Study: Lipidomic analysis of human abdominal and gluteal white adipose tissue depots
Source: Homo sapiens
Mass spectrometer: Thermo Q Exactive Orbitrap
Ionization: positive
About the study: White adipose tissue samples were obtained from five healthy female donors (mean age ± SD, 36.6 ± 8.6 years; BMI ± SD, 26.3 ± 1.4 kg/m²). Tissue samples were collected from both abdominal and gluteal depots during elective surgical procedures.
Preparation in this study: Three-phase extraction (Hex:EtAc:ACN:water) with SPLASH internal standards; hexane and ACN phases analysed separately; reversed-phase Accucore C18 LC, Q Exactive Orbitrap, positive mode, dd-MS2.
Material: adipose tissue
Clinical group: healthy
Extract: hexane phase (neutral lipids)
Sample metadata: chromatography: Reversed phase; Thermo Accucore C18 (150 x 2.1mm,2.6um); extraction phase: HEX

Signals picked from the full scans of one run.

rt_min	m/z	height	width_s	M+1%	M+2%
14.26	317.1154	1.2e5	80	-	-
14.26	358.8543	9.8e4	91	-	-
14.26	901.8062	9.6e4	212	-	-
14.26	396.9073	9.2e4	142	-	-
14.26	928.7612	8.9e4	35	-	-
14.26	570.4377	8.9e4	48	-	-
14.26	797.7431	8.5e4	54	-	-
14.26	385.8735	8.4e4	64	-	-
14.26	917.7988	7.6e4	13	-	-
14.26	513.4199	7.1e4	38	-	-
14.31	620.5982	4.6e5	11	38	-
14.31	369.8882	1.8e5	672	-	-
14.31	719.8547	8.9e4	99	-	-
14.31	340.3941	8.8e4	32	-	-
14.31	615.4880	7.9e4	30	-	-
14.36	439.8727	7.7e4	54	-	-
14.40	372.1365	9.6e4	284	-	-
14.45	782.5838	1.5e6	11	46	11
14.45	765.5569	9.2e5	11	47	-
14.45	787.5389	7.4e5	11	47	-
14.45	260.9929	4.8e5	11	-	-
14.45	576.5365	8.8e4	16	-	-
14.45	514.8778	7.7e4	32	-	-
14.49	642.5678	3.3e5	54	-	-
14.49	784.6453	1.8e5	11	-	-
14.49	455.3141	7.5e4	43	-	-
14.53	301.1413	9.3e5	202	-	-
14.53	559.5184	1.1e5	83	-	-
14.53	884.7359	9.6e4	38	-	-
14.53	452.2345	8.5e4	67	-	-
14.53	889.6913	7.5e4	37	-	-
14.53	337.2353	7.0e4	16	-	-
14.58	385.1545	8.6e4	78	-	-
14.58	563.8226	8.0e4	13	-	-
14.58	670.5624	7.0e4	19	-	-
14.58	439.8168	7.0e4	19	-	-
14.63	393.2989	5.5e5	161	-	-
14.63	694.5993	4.4e5	46	47	-
14.63	720.6147	2.2e5	24	49	-
14.63	725.5708	1.3e5	19	-	-
